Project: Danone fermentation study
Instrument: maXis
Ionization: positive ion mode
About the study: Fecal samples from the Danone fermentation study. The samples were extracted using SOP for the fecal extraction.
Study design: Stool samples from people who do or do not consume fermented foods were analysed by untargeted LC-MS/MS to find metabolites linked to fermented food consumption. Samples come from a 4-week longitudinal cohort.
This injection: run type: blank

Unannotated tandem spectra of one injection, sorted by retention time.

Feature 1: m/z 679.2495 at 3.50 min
        Product m/z  Relative intensity
---------------------------------------
           108.9896                   2
           337.0324                   2
           337.1035                  39
           338.1053                   5
           365.1352                 100
           366.1352                  18
           367.1418                   5
           389.0193                   2
           520.8748                   2
           569.0598                   2

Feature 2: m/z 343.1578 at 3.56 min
        Product m/z  Relative intensity
---------------------------------------
           105.0332                  21
           150.9850                   3
           163.0761                 100
           164.0800                  12
           281.1149                   2

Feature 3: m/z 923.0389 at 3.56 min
        Product m/z  Relative intensity
---------------------------------------
           155.9832                   8
           229.9163                   8
           245.9353                  13
           246.9248                  10
           247.9305                  31
           248.9159                   8
           249.9330                  11
           250.9104                  29
           265.9433                  14
           299.9215                  20
           306.7750                  10
           319.9331                  14
           321.9260                  36
           330.9645                  10
           338.1037                   8
           339.9409                  14
           342.9295                  14
           412.9469                  11
           431.9348                   9
           453.9471                  23
           565.9579                  57
           566.9335                   8
           655.9694                   8
           677.9704                  43
           678.9799                  24
           769.9772                   8
           789.9867                 100
           790.9879                  27

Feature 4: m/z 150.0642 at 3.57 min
        Product m/z  Relative intensity
---------------------------------------
            84.9558                   5
            89.0587                   6
            90.9007                   4
            95.0094                   8
           105.0344                 100
           106.0427                   8
           107.0345                   6
           122.0192                  10
           128.0231                   5
           131.9982                   6
           150.0641                  60

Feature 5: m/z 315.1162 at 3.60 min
        Product m/z  Relative intensity
---------------------------------------
           105.0347                  11
           149.0600                 100
           150.0628                  14

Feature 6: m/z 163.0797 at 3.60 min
        Product m/z  Relative intensity
---------------------------------------
           104.8784                  11
           105.0349                 100
           128.0507                  10
           137.0590                  19
           140.0663                  10
           146.0488                   8
           160.0760                  11

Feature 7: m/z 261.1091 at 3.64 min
        Product m/z  Relative intensity
---------------------------------------
           105.0315                   7
           105.0453                   6
           120.0812                   9
           136.9293                   7
           153.0211                   8
           163.0773                   7
           195.9709                   5
           221.8893                   9
           243.1585                   7
           261.1095                 100

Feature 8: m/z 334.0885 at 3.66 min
        Product m/z  Relative intensity
---------------------------------------
            83.0505                   2
           105.0309                   6
           125.0619                   2
           149.0246                   4
           149.0605                 100
           150.0639                  12
           216.0247                   2
           246.9298                   3
           254.0959                   2
           259.7596                   4
           306.0684                   2
           309.9125                   3
           313.0656                   3

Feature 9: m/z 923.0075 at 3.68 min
        Product m/z  Relative intensity
---------------------------------------
           227.9213                   5
           247.9332                  24
           250.9093                   7
           254.9713                   7
           299.9303                   7
           317.9397                   5
           319.9319                  11
           321.9278                   9
           339.9439                   6
           340.9290                   8
           341.9385                  13
           431.9369                   8
           433.9434                   8
           453.9592                   8
           454.9386                   5
           545.9515                   9
           563.9618                  10
           565.9709                  21
           655.9685                   5
           657.9617                   8
           675.9987                   5
           677.9791                  48
           678.9803                   7
           789.9905                  55
           790.9916                   7
           808.0228                   6
           921.4418                   6
           923.0139                 100

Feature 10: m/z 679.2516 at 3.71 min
        Product m/z  Relative intensity
---------------------------------------
            86.9194                   3
           105.0318                   2
           149.0596                   3
           193.0013                   2
           260.0424                   4
           323.1029                   2
           337.1053                  55
           338.1101                  14
           339.1133                   4
           365.1368                 100
           366.1393                  21
           367.1382                   6
           386.9554                   4
           409.0875                   2
           415.9867                   2
           432.9735                   3
           526.6434                   2
           551.5204                   2
           582.3237                   3
           618.8636                   2
           631.1158                   2

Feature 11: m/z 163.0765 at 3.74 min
        Product m/z  Relative intensity
---------------------------------------
           105.0333                  46
           118.0179                   9
           121.0277                   5
           140.0588                   7
           151.0659                   7
           163.0754                 100

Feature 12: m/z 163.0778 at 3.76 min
        Product m/z  Relative intensity
---------------------------------------
            77.0406                  10
           105.0342                  37
           115.0543                   8
           134.9747                   5
           149.0579                   7
           163.0743                 100

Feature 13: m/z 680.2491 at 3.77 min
        Product m/z  Relative intensity
---------------------------------------
           337.0580                   3
           337.1046                  51
           338.1191                   9
           353.0791                   2
           365.1352                 100
           365.3199                   2
           366.1437                  27
           367.1421                   2
           368.1472                   3
           509.8982                   2

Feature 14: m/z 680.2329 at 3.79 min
        Product m/z  Relative intensity
---------------------------------------
           282.0153                   2
           282.8213                   2
           299.7834                   2
           337.1042                  44
           338.1076                  18
           339.1138                   3
           365.0620                   3
           365.1374                 100
           366.1339                  15
           367.1377                   6
           374.9304                   3
           549.0288                   2
           560.7012                   3
           661.2314                   2

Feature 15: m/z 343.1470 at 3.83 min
        Product m/z  Relative intensity
---------------------------------------
           105.0331                  19
           106.0366                   3
           163.0749                 100
           164.0801                  13
           235.9409                   2
           236.9729                   3
           255.1727                   2
           281.0289                   2
           285.1027                   2
           341.2434                   3

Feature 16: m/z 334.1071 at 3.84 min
        Product m/z  Relative intensity
---------------------------------------
           105.0343                   8
           149.0597                 100
           150.0618                  13
           197.0090                   3
           216.0601                   2
           278.9491                   2
           292.1526                   2

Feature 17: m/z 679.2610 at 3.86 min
        Product m/z  Relative intensity
---------------------------------------
           195.0370                   2
           287.0634                   3
           294.9199                   2
           306.9989                   2
           337.1067                  67
           338.1068                  11
           338.9698                   2
           365.0569                   2
           365.1359                 100
           366.1388                  19
           635.0407                   3

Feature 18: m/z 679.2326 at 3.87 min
        Product m/z  Relative intensity
---------------------------------------
           119.0535                   2
           244.1091                   2
           337.0524                   4
           337.1049                  54
           337.1531                   2
           338.1137                   8
           339.1064                   2
           365.1363                 100
           366.1403                  15
           391.0833                   2
           453.9831                   3
           461.5327                   2
           520.5270                   3
           523.0228                   2

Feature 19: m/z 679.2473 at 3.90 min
        Product m/z  Relative intensity
---------------------------------------
           186.9971                   2
           198.9694                   2
           243.0932                   2
           299.2682                   3
           337.0552                   3
           337.1024                  56
           338.1079                  15
           365.0680                   3
           365.1367                 100
           366.1414                  25
           390.9154                   2
           440.9241                   2
           446.3420                   2
           486.0646                   2
           502.1151                   3
           512.0569                   2
           529.4448                   2
           533.5923                   2
           614.2108                   2
           627.0653                   2
           663.1049                   2

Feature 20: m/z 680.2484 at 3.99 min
        Product m/z  Relative intensity
---------------------------------------
           337.1068                  51
           338.0827                   4
           338.1156                   9
           339.1154                   3
           365.0894                   4
           365.1370                 100
           366.1408                  26
           367.1289                   2
           367.1499                   3
           454.2739                   3
           548.4961                   2
           603.9559                   2

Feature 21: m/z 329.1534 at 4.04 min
        Product m/z  Relative intensity
---------------------------------------
            83.0872                   7
           105.0340                  10
           111.0077                   7
           149.0598                 100
           174.9646                   7
           212.8905                   7
           215.0554                   7
           228.9522                   8
           233.0685                   5
           244.0506                   6
           273.1406                   7
           282.0909                  10
           284.0790                   9
           307.1087                   7
           307.8012                   6
           309.0978                   5
           329.1576                  28

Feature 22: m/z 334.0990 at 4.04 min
        Product m/z  Relative intensity
---------------------------------------
           105.0334                   6
           149.0128                   3
           149.0591                 100
           150.0631                  16
           179.0029                   2
           334.0950                  18

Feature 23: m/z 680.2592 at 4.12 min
        Product m/z  Relative intensity
---------------------------------------
           328.7839                   2
           337.1037                  63
           338.1110                  10
           339.1197                   3
           365.0676                   2
           365.1367                 100
           365.8571                   2
           366.1410                  18
           367.1461                   6
           367.2290                   2
           368.1398                   2
           404.3479                   2
           419.3502                   2
           471.4342                   2
           551.5676                   2
           583.9774                   3

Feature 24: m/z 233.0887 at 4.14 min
        Product m/z  Relative intensity
---------------------------------------
           105.0342                  58
           133.9758                  21
           163.0362                  22
           168.9128                  26
           179.0021                  48
           209.0676                 100
           211.9415                  18
           215.0252                  57

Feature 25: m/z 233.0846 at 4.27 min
        Product m/z  Relative intensity
---------------------------------------
           105.0344                 100
           109.1053                  23
           131.0011                  11
           161.0149                  11
           172.0842                  15
           180.0049                  13
           183.0286                  22
           209.0699                  84
           210.9341                  12
           215.1639                  11

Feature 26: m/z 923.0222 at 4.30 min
        Product m/z  Relative intensity
---------------------------------------
           105.0349                   5
           169.0823                   5
           186.0351                   5
           227.9250                   5
           233.0841                   5
           243.9490                   5
           245.9323                  11
           247.9323                  18
           259.9331                   5
           299.9167                   5
           319.9313                   6
           321.9290                  13
           341.9393                  10
           433.9426                   9
           451.9482                   5
           453.9451                  11
           505.1761                   6
           565.9629                  32
           566.9543                  13
           657.9667                  13
           675.9692                  11
           677.9786                  40
           678.9645                   6
           789.9915                  62
           790.9821                   5
           808.0016                   6
           849.9050                   5
           923.0107                 100

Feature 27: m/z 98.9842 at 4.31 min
        Product m/z  Relative intensity
---------------------------------------
            87.0055                  10
            90.9514                   6
            96.0118                  18
            97.0083                   4
            98.9841                 100

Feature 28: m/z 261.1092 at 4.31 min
        Product m/z  Relative intensity
---------------------------------------
           140.1437                   6
           173.9991                   5
           178.9979                  10
           183.1013                   7
           190.9622                   6
           209.0561                  10
           215.0175                   5
           219.0317                   5
           238.9982                   5
           239.9816                  10
           252.0787                   5
           261.1121                 100

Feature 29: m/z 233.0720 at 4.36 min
        Product m/z  Relative intensity
---------------------------------------
            77.0384                  31
           105.0335                 100
           106.0326                  40
           152.9740                  21
           163.0012                  23
           178.9925                  32
           180.0073                  31
           191.0178                  29
           195.9690                  32
           197.0110                  27
           215.0278                  41

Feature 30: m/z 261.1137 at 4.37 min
        Product m/z  Relative intensity
---------------------------------------
           105.0054                   7
           105.0327                  18
           135.0575                   8
           182.9426                   6
           191.0242                   7
           195.0548                   9
           195.9718                   7
           202.9145                  15
           213.9838                   9
           214.9722                   6
           240.0601                  13
           255.1255                   9
           259.2872                   8
           261.1142                 100

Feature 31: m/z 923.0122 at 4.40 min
        Product m/z  Relative intensity
---------------------------------------
           119.1504                   3
           175.9866                   5
           245.9379                   4
           247.9321                   9
           248.9185                   5
           250.9121                   5
           256.9649                   4
           319.9279                   6
           337.1056                   6
           359.9474                   5
           433.9428                   5
           451.9532                   6
           453.9570                   5
           474.9397                   3
           525.9650                   5
           545.9578                   7
           565.9661                  19
           566.9410                   5
           657.9688                   4
           677.9055                   4
           677.9762                  45
           787.9201                   4
           789.9881                  38
           790.9998                   6
           829.4686                   4
           847.1379                   4
           856.4777                   4
           923.0168                 100

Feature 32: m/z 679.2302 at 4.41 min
        Product m/z  Relative intensity
---------------------------------------
           337.0266                   3
           337.1065                  39
           338.1039                   7
           365.0001                   3
           365.0482                   2
           365.1365                 100
           366.1403                  21
           425.0320                   2
           455.1078                   2

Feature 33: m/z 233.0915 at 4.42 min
        Product m/z  Relative intensity
---------------------------------------
           105.0335                 100
           148.9774                  11
           163.9670                  14
           188.9296                  11
           196.9684                  12
           197.0154                  17
           208.9405                  18
           209.0724                  18
           215.0243                  28
           216.0215                  13
           218.0741                  31
           226.9545                  13

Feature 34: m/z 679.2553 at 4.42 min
        Product m/z  Relative intensity
---------------------------------------
            86.0830                   2
           222.9556                   3
           264.9199                   2
           293.2539                   3
           335.1952                   3
           337.1047                  44
           338.1085                   8
           339.1107                   4
           365.0828                   2
           365.1352                 100
           366.1412                  28
           367.1473                   4
           441.0268                   2
           466.8286                   3
           542.5355                   3
           550.2902                   2
           578.9664                   2
           613.9615                   2
           621.0919                   3
           656.9114                   3

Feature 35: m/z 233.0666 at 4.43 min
        Product m/z  Relative intensity
---------------------------------------
           105.0333                  52
           130.9989                  28
           137.1265                  34
           163.0722                  20
           168.9425                  22
           174.0413                  21
           180.0062                  55
           190.8824                  26
           191.0908                  18
           197.0172                  23
           209.0372                  25
           209.0701                 100
           215.0242                  34
           216.0150                  35
           219.0615                  28

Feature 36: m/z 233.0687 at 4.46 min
        Product m/z  Relative intensity
---------------------------------------
           105.0335                  53
           114.0563                  38
           117.0077                  49
           122.0611                  31
           163.0244                  29
           178.9830                  22
           193.9776                  22
           208.9576                  18
           209.0633                 100
           210.0018                  20
           210.9499                  18
           215.0209                  55
           218.0694                  42
           220.1126                  30
           221.0817                  30

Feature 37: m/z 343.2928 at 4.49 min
        Product m/z  Relative intensity
---------------------------------------
           105.0340                  16
           149.0637                   6
           163.0751                 100
           164.0783                  15
           221.9706                   3
           240.2301                  26
           241.2345                   3
           343.2959                   3

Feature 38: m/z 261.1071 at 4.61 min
        Product m/z  Relative intensity
---------------------------------------
            85.1019                  10
           136.9289                   5
           143.0342                  11
           154.9413                   6
           157.9995                   8
           160.9254                   7
           164.9069                   8
           190.9632                   7
           213.9865                   8
           234.9539                   5
           249.0510                   8
           256.9023                   5
           261.1106                 100

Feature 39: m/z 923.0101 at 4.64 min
        Product m/z  Relative intensity
---------------------------------------
           164.9608                   5
           229.9239                  21
           247.9327                  22
           248.9184                   5
           250.9131                   6
           319.9388                  15
           321.9368                  12
           337.1072                  10
           431.9489                   6
           433.9462                  10
           452.9375                   7
           453.9590                  16
           543.9559                   6
           565.9651                  22
           586.9838                   5
           608.0058                   6
           633.7332                   5
           655.9929                   7
           657.9805                  11
           675.9808                   6
           677.9785                  39
           678.9783                   8
           769.9958                   5
           789.9120                   5
           789.9916                  60
           790.9927                   5
           825.9553                   6
           923.0163                 100

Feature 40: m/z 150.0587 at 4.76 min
        Product m/z  Relative intensity
---------------------------------------
            86.9939                  12
           104.0264                  13
           105.0331                 100
           108.0247                   9
           126.0435                  15

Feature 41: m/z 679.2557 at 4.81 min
        Product m/z  Relative intensity
---------------------------------------
           123.0435                   2
           167.1035                   2
           240.9730                   3
           253.9083                   2
           323.0408                   3
           335.0129                   2
           337.1057                  36
           338.0630                   2
           338.1046                   5
           339.1072                   4
           365.1366                 100
           366.1387                  36
           416.0530                   2
           431.7309                   2
           452.0573                   2
           470.0142                   2
           548.9642                   2
           606.7630                   3
           652.0246                   2

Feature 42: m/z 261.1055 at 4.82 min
        Product m/z  Relative intensity
---------------------------------------
           131.0476                  78
           136.9326                  67
           155.8851                  44
           164.9346                  58
           184.9902                  58
           185.9564                  56
           214.9308                  72
           226.8762                  67
           235.9485                 100
           246.9414                  75
           248.9325                 100

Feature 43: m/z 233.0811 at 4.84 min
        Product m/z  Relative intensity
---------------------------------------
            84.9558                   3
           105.0137                   3
           105.0338                  13
           106.0347                   3
           112.9935                   3
           117.9974                   3
           136.9270                   2
           160.9918                   4
           161.9952                   6
           172.9529                   2
           178.9912                   2
           191.9483                   3
           197.0119                   6
           206.9327                   2
           209.0650                   6
           209.1365                   3
           215.0212                  10
           218.0719                   2
           219.0028                   4
           233.0781                 100

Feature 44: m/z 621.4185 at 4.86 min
        Product m/z  Relative intensity
---------------------------------------
           105.0307                   7
           160.9759                   8
           202.9799                   7
           241.9483                   6
           243.9072                   8
           250.9853                   9
           267.0476                   7
           287.9431                   8
           287.9952                   7
           295.2149                   7
           307.1826                   6
           329.9984                   8
           336.1819                   7
           337.1009                  10
           344.8643                   8
           355.1848                   8
           409.6858                  10
           458.9589                   8
           469.0750                   8
           498.6948                   8
           511.8355                  11
           520.8856                   8
           567.0256                   8
           568.4850                  11
           582.0518                   6
           589.0912                   7
           601.0432                   8
           621.4127                 100

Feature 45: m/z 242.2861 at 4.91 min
        Product m/z  Relative intensity
---------------------------------------
            85.1036                   7
           192.0913                  11
           223.1650                   8
           231.0517                  10
           242.2855                 100

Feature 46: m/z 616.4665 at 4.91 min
        Product m/z  Relative intensity
---------------------------------------
           163.0600                  60
           175.1349                  92
           197.0842                  50
           205.0547                  39
           234.9120                  35
           325.0360                  35
           334.0414                  40
           337.1011                  47
           338.1024                  35
           347.0486                  37
           349.2606                  42
           349.8518                  48
           368.0273                  34
           382.0201                  34
           388.8534                  35
           410.1483                  35
           435.8070                  40
           451.0523                  44
           451.8241                  35
           455.5397                  52
           470.0457                  34
           524.4072                  53
           558.0218                  37
           560.2842                  47
           585.0033                  60
           599.4230                  52
           600.4407                  37
           616.4742                 100

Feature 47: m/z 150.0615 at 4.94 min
        Product m/z  Relative intensity
---------------------------------------
            95.0504                  10
           105.0332                 100
           106.0376                  16
           107.0375                   9
           140.0041                   8
           140.9449                   8
           145.0145                   7
           150.0627                  61

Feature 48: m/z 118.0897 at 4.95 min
        Product m/z  Relative intensity
---------------------------------------
           113.9636                  10
           118.0860                 100

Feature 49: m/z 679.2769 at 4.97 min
        Product m/z  Relative intensity
---------------------------------------
           123.0778                   3
           160.9881                   2
           178.0716                   2
           217.0753                   2
           228.9104                   2
           284.9002                   2
           337.1048                  60
           338.1084                  11
           365.0681                   2
           365.1375                 100
           366.1394                  22
           367.1442                   6
           392.3246                   2
           426.4907                   2
           453.0331                   2

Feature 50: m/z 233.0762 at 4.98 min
        Product m/z  Relative intensity
---------------------------------------
           105.0328                  12
           106.0312                   8
           179.0043                   4
           188.9268                   3
           197.0094                   4
           208.8875                   3
           209.0621                   6
           211.9339                   4
           215.0232                   4
           218.0655                   5
           227.0621                   3
           233.0793                 100

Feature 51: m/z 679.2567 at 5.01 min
        Product m/z  Relative intensity
---------------------------------------
           175.0004                   2
           337.1064                  48
           338.1060                   8
           365.0564                   2
           365.1365                 100
           366.1398                  18
           629.1694                   2
